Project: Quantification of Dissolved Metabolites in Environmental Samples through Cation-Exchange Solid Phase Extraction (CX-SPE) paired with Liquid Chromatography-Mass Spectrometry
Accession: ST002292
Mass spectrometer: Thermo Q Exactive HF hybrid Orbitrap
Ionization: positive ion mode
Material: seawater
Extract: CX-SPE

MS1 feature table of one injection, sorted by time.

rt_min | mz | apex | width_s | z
0.04 | 109.101 | 8.8e4 | 9 | -
0.04 | 184.043 | 8.7e4 | 6 | -
0.04 | 125.006 | 8.0e4 | 6 | -
0.04 | 279.159 | 4.9e4 | 17 | -
0.05 | 239.237 | 5.0e4 | 6 | -
0.07 | 399.347 | 7.4e4 | 5 | -
0.09 | 70.041 | 6.7e4 | 7 | -
0.09 | 135.117 | 4.2e4 | 6 | -
0.09 | 165.091 | 3.2e4 | 5 | -
0.12 | 144.102 | 6.0e4 | 8 | -
0.12 | 140.071 | 3.5e4 | 6 | -
0.14 | 280.121 | 5.7e4 | 7 | -
0.14 | 397.398 | 4.6e4 | 5 | -
0.14 | 149.014 | 3.7e4 | 13 | -
0.15 | 398.265 | 5.5e4 | 9 | -
0.15 | 533.350 | 5.1e4 | 5 | -
0.15 | 316.175 | 4.3e4 | 11 | -
0.15 | 336.326 | 4.3e4 | 113 | -
0.15 | 449.264 | 3.6e4 | 6 | -
0.15 | 288.207 | 3.5e4 | 11 | -
0.15 | 190.108 | 3.4e4 | 62 | -
0.15 | 246.134 | 2.6e4 | 9 | -
0.15 | 180.113 | 2.4e4 | 21 | -
0.15 | 406.189 | 2.2e4 | 7 | -
0.15 | 358.201 | 2.2e4 | 10 | -
0.17 | 383.133 | 5.2e4 | 10 | -
0.17 | 449.337 | 4.1e4 | 12 | -
0.17 | 352.259 | 3.3e4 | 6 | -
0.17 | 353.078 | 3.1e4 | 9 | -
0.17 | 124.039 | 2.9e4 | 54 | -
0.17 | 294.009 | 2.8e4 | 8 | -
0.17 | 156.102 | 2.6e4 | 69 | -
0.18 | 252.137 | 4.4e4 | 13 | -
0.18 | 315.301 | 2.9e4 | 86 | -
0.18 | 245.079 | 2.5e4 | 6 | -
0.20 | 198.149 | 2.0e4 | 13 | -
0.22 | 94.025 | 3.2e4 | 16 | -
0.22 | 78.956 | 2.7e4 | 83 | -
0.22 | 209.129 | 2.5e4 | 10 | -
0.22 | 244.264 | 2.2e4 | 8 | -
0.23 | 282.030 | 6.7e4 | 83 | -
0.23 | 75.995 | 3.9e4 | 21 | -
0.23 | 227.426 | 2.6e4 | 8 | -
0.23 | 192.138 | 2.3e4 | 19 | -
0.23 | 161.096 | 2.0e4 | 19 | -
0.25 | 256.059 | 7.0e4 | 82 | -
0.25 | 136.971 | 7.0e4 | 26 | -
0.25 | 442.274 | 6.0e4 | 78 | -
0.25 | 126.077 | 4.2e4 | 12 | -
0.25 | 101.079 | 2.8e4 | 51 | -
0.25 | 179.118 | 2.2e4 | 6 | -
0.25 | 239.149 | 2.1e4 | 80 | -
0.25 | 371.327 | 2.0e4 | 8 | -
0.25 | 399.347 | 2.0e4 | 10 | -
0.25 | 82.945 | 1.7e4 | 12 | -
0.27 | 138.969 | 6.2e4 | 27 | -
0.27 | 394.233 | 4.7e4 | 40 | -
0.27 | 300.195 | 3.2e4 | 19 | -
0.27 | 475.297 | 3.0e4 | 77 | -
0.27 | 298.176 | 2.9e4 | 79 | -
0.27 | 226.108 | 2.4e4 | 24 | -
0.27 | 252.048 | 2.3e4 | 13 | -
0.27 | 370.186 | 2.2e4 | 8 | -
0.27 | 217.107 | 2.2e4 | 14 | -
0.27 | 150.113 | 2.1e4 | 5 | -
0.29 | 91.051 | 7.6e4 | 59 | -
0.29 | 355.103 | 4.9e4 | 36 | -
0.29 | 302.138 | 3.7e4 | 36 | -
0.29 | 136.112 | 2.7e4 | 13 | -
0.29 | 208.170 | 2.4e4 | 85 | -
0.29 | 103.051 | 1.9e4 | 5 | -
0.30 | 372.961 | 2.3e4 | 38 | -
0.30 | 140.143 | 2.2e4 | 23 | -
0.32 | 90.011 | 4.0e4 | 24 | -
0.35 | 158.081 | 2.1e4 | 7 | -
0.37 | 135.102 | 3.2e4 | 27 | -
0.37 | 319.055 | 2.4e4 | 39 | -
0.37 | 256.263 | 1.9e4 | 10 | -
0.37 | 198.112 | 1.9e4 | 11 | -
0.38 | 67.030 | 2.1e4 | 12 | -
0.38 | 371.327 | 2.0e4 | 7 | -
0.38 | 151.032 | 1.9e4 | 9 | -
0.38 | 137.082 | 1.8e4 | 11 | -
0.38 | 443.031 | 1.6e4 | 8 | -
0.40 | 313.996 | 4.7e4 | 121 | -
0.40 | 382.201 | 2.0e4 | 23 | -
0.40 | 280.169 | 2.0e4 | 11 | -
0.40 | 121.076 | 1.9e4 | 11 | -
0.40 | 227.183 | 1.9e4 | 12 | -
0.40 | 354.336 | 1.9e4 | 17 | -
0.41 | 108.081 | 5.6e4 | 24 | -
0.41 | 130.065 | 2.7e4 | 62 | -
0.41 | 114.055 | 1.8e4 | 19 | -
0.41 | 335.978 | 1.5e4 | 6 | -
0.43 | 144.927 | 3.9e4 | 78 | -
0.43 | 227.412 | 2.3e4 | 6 | -
0.43 | 403.234 | 2.3e4 | 16 | -
0.43 | 416.021 | 2.3e4 | 36 | -
0.43 | 150.112 | 2.0e4 | 17 | -
0.43 | 410.374 | 1.9e4 | 8 | -
0.43 | 310.036 | 1.4e4 | 12 | -
0.45 | 162.009 | 8.7e4 | 84 | -
0.45 | 126.086 | 3.1e4 | 83 | -
0.45 | 314.017 | 2.4e4 | 55 | -
0.45 | 101.060 | 2.3e4 | 11 | -
0.45 | 297.192 | 2.1e4 | 19 | -
0.45 | 158.118 | 2.1e4 | 25 | -
0.45 | 182.190 | 1.9e4 | 13 | -
0.45 | 115.095 | 1.8e4 | 17 | -
0.45 | 170.096 | 1.6e4 | 7 | -
0.45 | 156.138 | 1.3e4 | 9 | -
0.46 | 179.118 | 2.2e4 | 22 | -
0.46 | 136.994 | 2.1e4 | 13 | -
0.46 | 302.223 | 2.0e4 | 7 | -
0.46 | 131.082 | 2.0e4 | 4 | -
0.46 | 112.095 | 1.9e4 | 7 | -
0.46 | 226.211 | 1.7e4 | 8 | -
0.46 | 145.134 | 1.5e4 | 11 | -
0.48 | 150.091 | 2.6e4 | 74 | -
0.48 | 421.233 | 2.2e4 | 22 | -
0.48 | 164.107 | 2.1e4 | 20 | -
0.49 | 101.035 | 1.9e4 | 12 | -
0.49 | 304.176 | 1.5e4 | 7 | -
0.51 | 131.162 | 3.0e4 | 91 | -
0.51 | 474.144 | 2.1e4 | 5 | -
0.51 | 329.170 | 2.0e4 | 10 | -
0.51 | 158.081 | 1.9e4 | 58 | -
0.53 | 179.035 | 1.9e4 | 11 | -
0.53 | 191.129 | 1.9e4 | 8 | -
0.53 | 370.186 | 1.8e4 | 6 | -
0.53 | 163.086 | 1.3e4 | 7 | -
0.55 | 445.383 | 4.7e4 | 83 | -
0.55 | 227.183 | 2.0e4 | 4 | -
0.56 | 391.190 | 2.6e4 | 95 | -
0.56 | 207.124 | 2.4e4 | 32 | -
0.56 | 215.103 | 2.1e4 | 47 | -
0.56 | 198.149 | 2.1e4 | 29 | -
0.56 | 209.013 | 2.0e4 | 7 | -
0.56 | 308.197 | 1.9e4 | 15 | -
0.56 | 245.079 | 1.8e4 | 6 | -
0.56 | 452.321 | 1.7e4 | 16 | -
0.56 | 209.129 | 1.7e4 | 28 | -
0.58 | 281.150 | 1.9e4 | 9 | -
0.58 | 357.967 | 1.8e4 | 6 | -
0.58 | 314.179 | 1.8e4 | 9 | -
0.58 | 155.082 | 1.7e4 | 9 | -
0.58 | 251.985 | 1.7e4 | 32 | -
0.59 | 82.053 | 1.8e4 | 12 | -
0.61 | 407.050 | 3.0e4 | 89 | -
0.63 | 112.095 | 2.3e4 | 7 | -
0.63 | 109.102 | 2.1e4 | 11 | -
0.63 | 432.388 | 1.8e4 | 8 | -
0.63 | 161.096 | 1.7e4 | 12 | -
0.63 | 182.118 | 1.7e4 | 7 | -
0.63 | 244.118 | 1.5e4 | 5 | -
0.64 | 366.211 | 2.2e4 | 38 | -
0.64 | 252.025 | 2.1e4 | 28 | -
0.64 | 154.086 | 2.1e4 | 23 | -
0.64 | 170.117 | 2.1e4 | 25 | -
0.64 | 695.144 | 1.4e4 | 8 | -
0.66 | 80.948 | 4.5e4 | 111 | -
0.66 | 302.223 | 2.1e4 | 9 | -
0.66 | 299.160 | 1.9e4 | 13 | -
0.66 | 410.183 | 1.8e4 | 5 | -
0.67 | 412.390 | 3.8e4 | 78 | -
0.67 | 512.503 | 2.5e4 | 58 | -
0.67 | 141.113 | 2.0e4 | 24 | -
0.67 | 410.374 | 1.6e4 | 8 | -
0.69 | 126.077 | 3.6e4 | 24 | -
0.69 | 179.064 | 3.3e4 | 66 | -
0.69 | 212.900 | 2.5e4 | 31 | -
0.69 | 137.071 | 2.1e4 | 23 | -
0.69 | 163.087 | 1.9e4 | 14 | -
0.69 | 88.022 | 1.8e4 | 54 | -
0.71 | 112.062 | 6.9e4 | 12 | -
0.71 | 148.112 | 3.9e4 | 111 | -
0.71 | 120.056 | 3.3e4 | 18 | -
0.71 | 110.080 | 2.1e4 | 39 | -
0.71 | 370.186 | 2.1e4 | 11 | -
0.71 | 493.327 | 2.1e4 | 32 | -
0.71 | 182.190 | 2.0e4 | 5 | -
0.71 | 115.076 | 1.8e4 | 28 | -
0.71 | 261.160 | 1.8e4 | 30 | -
0.71 | 370.233 | 1.6e4 | 8 | -
0.71 | 127.075 | 1.4e4 | 5 | -
0.72 | 134.096 | 4.6e4 | 23 | -
0.72 | 158.096 | 3.9e4 | 73 | -
0.72 | 120.081 | 3.9e4 | 8 | -
0.72 | 106.065 | 3.0e4 | 15 | -
0.72 | 220.169 | 2.4e4 | 4 | -
0.72 | 70.041 | 2.3e4 | 11 | -
0.72 | 75.094 | 2.1e4 | 13 | -
0.72 | 119.086 | 2.0e4 | 22 | -
0.72 | 82.066 | 2.0e4 | 16 | -
0.74 | 227.391 | 2.3e4 | 5 | -
0.75 | 144.081 | 4.2e4 | 20 | -
0.75 | 162.103 | 3.6e4 | 92 | -
0.75 | 240.232 | 2.3e4 | 32 | -
0.75 | 105.070 | 1.9e4 | 9 | -
0.75 | 163.123 | 1.8e4 | 20 | -
0.75 | 149.117 | 1.7e4 | 8 | -
0.79 | 355.934 | 3.9e4 | 84 | -
0.79 | 135.067 | 2.0e4 | 21 | -
0.79 | 259.148 | 1.8e4 | 7 | -
0.80 | 406.056 | 2.4e4 | 50 | -
0.80 | 233.112 | 2.2e4 | 15 | -
0.80 | 300.194 | 1.7e4 | 22 | -
0.82 | 96.058 | 2.6e4 | 74 | -
0.82 | 140.143 | 2.5e4 | 48 | -
0.82 | 152.118 | 2.2e4 | 19 | -
0.82 | 504.124 | 2.2e4 | 14 | -
0.82 | 137.082 | 2.0e4 | 27 | -
0.82 | 252.025 | 2.0e4 | 11 | -
0.82 | 207.124 | 1.6e4 | 5 | -
0.83 | 177.113 | 2.1e4 | 33 | -
0.85 | 323.056 | 3.8e4 | 81 | -
0.85 | 410.183 | 2.3e4 | 9 | -
0.85 | 100.051 | 2.2e4 | 10 | -
0.85 | 663.453 | 2.1e4 | 12 | -
0.85 | 288.207 | 1.6e4 | 12 | -
0.87 | 422.202 | 1.9e4 | 22 | -
0.87 | 421.233 | 1.9e4 | 16 | -
0.88 | 151.033 | 2.0e4 | 53 | -
0.88 | 94.053 | 1.9e4 | 9 | -
0.88 | 131.082 | 1.8e4 | 12 | -
0.88 | 120.066 | 1.6e4 | 19 | -
0.90 | 420.120 | 8.8e4 | 76 | -
0.90 | 353.936 | 8.1e4 | 83 | -
0.90 | 275.277 | 3.6e4 | 85 | -
0.90 | 467.147 | 3.6e4 | 67 | -
0.90 | 175.098 | 2.4e4 | 80 | -
0.90 | 244.264 | 2.4e4 | 46 | -
0.90 | 314.179 | 2.1e4 | 26 | -
0.90 | 399.347 | 2.1e4 | 56 | -
0.90 | 150.112 | 2.1e4 | 23 | -
0.90 | 251.223 | 2.0e4 | 26 | -
0.90 | 370.234 | 1.9e4 | 36 | -
0.90 | 152.071 | 1.9e4 | 27 | -
0.91 | 329.280 | 3.3e4 | 73 | -
0.91 | 366.211 | 2.7e4 | 15 | -
0.91 | 294.134 | 2.0e4 | 23 | -
0.91 | 218.211 | 2.0e4 | 35 | -
0.91 | 256.264 | 1.8e4 | 9 | -
0.91 | 657.255 | 1.7e4 | 15 | -
0.91 | 182.190 | 1.7e4 | 9 | -
0.91 | 211.169 | 1.6e4 | 5 | -
0.93 | 294.032 | 3.7e4 | 98 | -
0.93 | 506.039 | 2.8e4 | 67 | -
0.93 | 121.076 | 2.0e4 | 48 | -
0.93 | 251.985 | 2.0e4 | 29 | -
0.93 | 227.381 | 1.9e4 | 8 | -
0.94 | 398.994 | 1.9e4 | 41 | -
0.94 | 234.185 | 1.8e4 | 50 | -
0.94 | 164.136 | 1.7e4 | 9 | -
0.94 | 105.074 | 1.5e4 | 13 | -
0.96 | 506.205 | 2.7e4 | 90 | -
0.96 | 156.138 | 2.3e4 | 15 | -
0.96 | 158.118 | 2.1e4 | 10 | -
0.96 | 371.327 | 2.1e4 | 4 | -
0.96 | 127.050 | 1.8e4 | 11 | -
0.96 | 135.102 | 1.7e4 | 12 | -
0.96 | 101.060 | 1.5e4 | 14 | -
0.97 | 505.120 | 3.0e4 | 60 | -
0.97 | 93.034 | 2.9e4 | 76 | -
0.97 | 550.709 | 2.9e4 | 4 | -
0.97 | 141.102 | 2.2e4 | 29 | -
0.97 | 180.113 | 2.0e4 | 32 | -
0.97 | 145.097 | 2.0e4 | 24 | -
0.97 | 141.113 | 1.9e4 | 16 | -
0.97 | 77.039 | 1.9e4 | 9 | -
0.97 | 188.128 | 1.8e4 | 9 | -
0.97 | 209.013 | 1.8e4 | 22 | -
0.97 | 281.150 | 1.7e4 | 12 | -
0.97 | 185.129 | 1.5e4 | 14 | -
0.97 | 167.118 | 1.5e4 | 15 | -
0.99 | 431.014 | 8.8e4 | 72 | -
0.99 | 503.124 | 5.8e4 | 77 | -
0.99 | 540.535 | 2.4e4 | 51 | -
0.99 | 220.169 | 2.1e4 | 17 | -
0.99 | 138.055 | 1.7e4 | 7 | -
0.99 | 695.145 | 1.7e4 | 21 | -
1.01 | 312.276 | 4.8e4 | 83 | -
1.01 | 227.139 | 3.5e4 | 91 | -
1.01 | 179.035 | 2.6e4 | 14 | -
1.01 | 153.077 | 2.4e4 | 45 | -
1.01 | 111.081 | 2.1e4 | 9 | -
1.01 | 261.160 | 2.0e4 | 5 | -
1.01 | 421.049 | 1.7e4 | 17 | -
1.01 | 277.155 | 1.5e4 | 8 | -
1.01 | 82.066 | 1.3e4 | 13 | -
1.02 | 82.053 | 2.3e4 | 6 | -
1.02 | 255.207 | 2.0e4 | 19 | -
1.02 | 181.109 | 1.8e4 | 13 | -
1.02 | 155.107 | 1.3e4 | 4 | -
1.06 | 170.118 | 2.2e4 | 18 | -
1.06 | 61.061 | 1.4e4 | 9 | -
1.07 | 403.234 | 2.5e4 | 41 | -
1.07 | 388.254 | 1.9e4 | 14 | -
1.07 | 161.096 | 1.8e4 | 33 | -
1.07 | 82.945 | 1.7e4 | 14 | -
1.07 | 461.272 | 1.7e4 | 15 | -
1.07 | 439.211 | 1.7e4 | 9 | -
1.09 | 294.952 | 5.8e4 | 91 | -
1.09 | 246.243 | 4.5e4 | 191 | -
1.09 | 461.139 | 3.2e4 | 68 | -
1.09 | 251.055 | 2.9e4 | 67 | -
1.09 | 280.170 | 2.1e4 | 12 | -
1.09 | 416.214 | 1.8e4 | 5 | -
1.09 | 216.124 | 1.6e4 | 9 | -
1.09 | 233.112 | 1.4e4 | 7 | -
1.10 | 413.988 | 8.2e4 | 79 | -
1.10 | 179.126 | 1.8e4 | 7 | -
1.10 | 71.050 | 1.7e4 | 16 | -
1.10 | 131.118 | 1.6e4 | 5 | -
1.13 | 411.260 | 2.8e4 | 79 | -
1.13 | 212.164 | 2.1e4 | 7 | -
1.13 | 110.080 | 1.9e4 | 12 | -
1.13 | 421.233 | 1.8e4 | 23 | -
1.13 | 289.176 | 1.8e4 | 7 | -
1.13 | 316.321 | 1.8e4 | 17 | -
1.13 | 663.453 | 1.7e4 | 10 | -
1.13 | 381.239 | 1.7e4 | 10 | -
1.15 | 207.124 | 2.3e4 | 31 | -
1.15 | 137.071 | 2.1e4 | 31 | -
1.16 | 371.092 | 3.2e4 | 88 | -
1.16 | 153.102 | 2.7e4 | 76 | -
1.16 | 182.190 | 2.2e4 | 24 | -
1.16 | 504.123 | 2.0e4 | 12 | -
1.16 | 244.118 | 1.9e4 | 7 | -
1.16 | 299.160 | 1.9e4 | 31 | -
1.16 | 165.139 | 1.9e4 | 4 | -
1.18 | 678.996 | 3.1e4 | 28 | -
1.18 | 127.050 | 2.1e4 | 9 | -
1.18 | 273.146 | 1.8e4 | 10 | -
1.18 | 149.060 | 1.6e4 | 12 | -
1.20 | 182.118 | 1.6e4 | 8 | -
1.20 | 390.238 | 1.4e4 | 7 | -
1.21 | 484.058 | 2.8e4 | 85 | -
1.21 | 154.086 | 2.3e4 | 21 | -
1.21 | 219.047 | 1.7e4 | 10 | -
1.21 | 89.035 | 1.4e4 | 9 | -
1.23 | 456.027 | 7.8e4 | 78 | -
1.23 | 447.160 | 4.0e4 | 83 | -
1.23 | 382.201 | 2.4e4 | 45 | -
1.23 | 319.055 | 2.3e4 | 19 | -
1.23 | 217.107 | 2.1e4 | 59 | -
1.23 | 209.128 | 1.7e4 | 24 | -
1.23 | 183.101 | 1.5e4 | 9 | -
1.23 | 357.967 | 1.4e4 | 8 | -
1.24 | 397.974 | 5.6e4 | 41 | -
1.24 | 229.118 | 4.0e4 | 83 | -
1.24 | 236.081 | 3.4e4 | 21 | -
1.24 | 229.199 | 2.8e4 | 79 | -
1.24 | 371.229 | 2.2e4 | 25 | -
1.24 | 127.062 | 1.7e4 | 19 | -
1.24 | 280.170 | 1.7e4 | 5 | -
1.24 | 657.254 | 1.6e4 | 6 | -
1.26 | 158.118 | 2.2e4 | 15 | -
1.26 | 150.112 | 2.1e4 | 11 | -
1.26 | 230.118 | 2.1e4 | 34 | -
1.26 | 410.374 | 2.0e4 | 6 | -
1.26 | 145.985 | 2.0e4 | 25 | -
1.26 | 104.107 | 1.6e4 | 9 | -
1.27 | 226.108 | 2.2e4 | 51 | -
1.27 | 226.211 | 1.7e4 | 27 | -
1.27 | 164.118 | 1.6e4 | 15 | -
1.29 | 164.007 | 4.3e4 | 85 | -
1.29 | 458.025 | 3.8e4 | 69 | -
1.29 | 252.048 | 2.5e4 | 66 | -
1.29 | 406.204 | 1.9e4 | 7 | -
1.29 | 314.017 | 1.9e4 | 7 | -
1.29 | 240.142 | 1.8e4 | 31 | -
1.29 | 314.179 | 1.8e4 | 10 | -
1.29 | 717.126 | 1.6e4 | 8 | -
1.29 | 141.113 | 1.5e4 | 7 | -
1.29 | 273.254 | 1.3e4 | 5 | -
1.30 | 590.064 | 3.7e4 | 34 | -
1.30 | 372.961 | 2.3e4 | 40 | -
1.30 | 217.089 | 2.0e4 | 9 | -
1.30 | 504.123 | 1.8e4 | 4 | -
1.30 | 106.065 | 1.5e4 | 5 | -
1.32 | 286.201 | 1.8e4 | 23 | -
1.34 | 136.022 | 7.1e4 | 386 | -
1.34 | 370.962 | 5.3e4 | 73 | -
1.34 | 453.148 | 4.6e4 | 8 | -
1.34 | 179.035 | 2.5e4 | 14 | -
1.34 | 366.210 | 2.4e4 | 19 | -
1.34 | 252.025 | 2.0e4 | 17 | -
1.34 | 294.133 | 2.0e4 | 10 | -
1.34 | 524.216 | 1.8e4 | 4 | -
1.34 | 167.154 | 1.7e4 | 10 | -
1.34 | 110.080 | 1.6e4 | 9 | -
1.35 | 613.245 | 3.0e4 | 90 | -
1.35 | 226.122 | 2.9e4 | 42 | -
1.35 | 452.322 | 2.4e4 | 19 | -
1.35 | 215.103 | 2.4e4 | 10 | -
1.35 | 105.034 | 2.2e4 | 36 | -
1.35 | 410.183 | 2.1e4 | 23 | -
1.35 | 344.228 | 1.5e4 | 14 | -
1.37 | 178.986 | 2.2e4 | 23 | -
